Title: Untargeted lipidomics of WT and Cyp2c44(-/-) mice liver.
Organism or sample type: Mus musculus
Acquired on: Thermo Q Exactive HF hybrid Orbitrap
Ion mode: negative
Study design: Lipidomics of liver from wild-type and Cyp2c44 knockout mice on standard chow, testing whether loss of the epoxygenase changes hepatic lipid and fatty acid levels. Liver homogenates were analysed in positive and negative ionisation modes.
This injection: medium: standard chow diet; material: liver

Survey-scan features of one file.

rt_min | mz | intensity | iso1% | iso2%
12.24 | 317.1252 | 3.3e5 | 15 | -
12.24 | 345.1566 | 2.5e5 | 17 | -
12.24 | 375.1673 | 2.5e5 | 20 | -
12.24 | 403.1985 | 2.4e5 | 20 | -
12.24 | 419.1937 | 2.3e5 | 20 | -
12.24 | 329.1618 | 2.1e5 | 18 | -
12.24 | 361.1518 | 2.1e5 | 17 | -
12.24 | 303.1097 | 1.9e5 | - | -
12.24 | 389.1831 | 1.8e5 | 20 | -
12.24 | 359.1724 | 1.8e5 | 22 | -
12.24 | 477.2353 | 1.7e5 | 24 | -
12.24 | 461.2406 | 1.7e5 | 23 | -
12.24 | 433.2091 | 1.6e5 | 23 | -
12.24 | 333.1205 | 1.6e5 | - | -
12.24 | 317.1615 | 1.6e5 | - | -
12.24 | 301.1304 | 1.6e5 | - | -
12.24 | 431.2296 | 1.6e5 | 25 | -
12.24 | 431.1932 | 1.5e5 | - | -
12.24 | 447.2249 | 1.5e5 | - | -
12.24 | 373.1879 | 1.5e5 | - | -
12.24 | 299.1147 | 1.5e5 | - | -
12.24 | 391.1627 | 1.5e5 | - | -
12.24 | 283.1195 | 1.4e5 | - | -
12.24 | 475.2195 | 1.4e5 | - | -
12.24 | 447.1883 | 1.4e5 | - | -
12.24 | 343.1409 | 1.4e5 | - | -
12.24 | 445.2455 | 1.3e5 | 23 | -
12.24 | 403.1622 | 1.3e5 | - | -
12.24 | 401.1828 | 1.3e5 | - | -
12.24 | 347.1361 | 1.3e5 | - | -
12.24 | 275.1142 | 1.3e5 | - | -
12.24 | 435.1886 | 1.3e5 | - | -
12.24 | 489.2715 | 1.3e5 | 27 | -
12.24 | 333.1567 | 1.2e5 | - | -
12.24 | 445.2090 | 1.2e5 | - | -
12.24 | 310.9323 | 1.2e5 | - | -
12.24 | 433.2454 | 1.1e5 | - | -
12.24 | 461.2042 | 1.1e5 | - | -
12.24 | 533.2615 | 1.1e5 | - | -
12.24 | 489.2353 | 1.1e5 | - | -
12.24 | 405.1783 | 1.1e5 | - | -
12.24 | 521.2617 | 1.1e5 | - | -
12.24 | 535.2774 | 1.1e5 | - | -
12.24 | 419.2299 | 1.0e5 | - | -
12.24 | 505.2308 | 1.0e5 | - | -
12.24 | 371.1724 | 1.0e5 | - | -
12.24 | 315.1099 | 1.0e5 | - | -
12.24 | 377.1831 | 1.0e5 | - | -
12.24 | 887.5621 | 9.8e4 | - | -
12.24 | 449.2407 | 9.8e4 | - | -
12.24 | 503.2511 | 9.7e4 | - | -
12.24 | 247.0828 | 9.4e4 | - | -
12.24 | 519.2820 | 9.4e4 | - | -
12.27 | 231.0879 | 3.1e5 | - | -
12.27 | 834.5309 | 3.0e5 | 54 | -
12.27 | 331.1410 | 2.3e5 | 16 | -
12.27 | 287.1144 | 2.1e5 | - | -
12.27 | 387.2037 | 1.9e5 | - | -
12.27 | 810.5308 | 1.7e5 | 48 | -
12.27 | 315.1462 | 1.6e5 | - | -
12.27 | 242.9440 | 1.6e5 | - | -
12.27 | 275.1506 | 1.3e5 | - | -
12.27 | 359.1361 | 1.1e5 | - | -
12.27 | 343.1772 | 1.0e5 | - | -
12.27 | 213.0385 | 1.0e5 | - | -
12.27 | 463.2203 | 9.5e4 | - | -
12.27 | 491.2513 | 9.3e4 | - | -
12.29 | 255.0881 | 1.2e5 | - | -
12.29 | 329.1254 | 1.0e5 | - | -
12.58 | 291.0341 | 1.5e5 | - | -
12.69 | 443.1546 | 1.2e5 | 22 | -
12.72 | 501.1965 | 1.2e5 | 28 | -
12.80 | 487.1809 | 9.7e4 | 25 | -
12.90 | 545.2231 | 1.1e5 | 27 | -
13.16 | 200.1198 | 1.2e5 | - | -
13.16 | 400.1570 | 9.3e4 | 31 | -
14.33 | 429.1388 | 9.9e4 | 20 | -
14.47 | 225.0133 | 1.9e5 | - | -
14.49 | 401.1074 | 1.0e5 | - | -
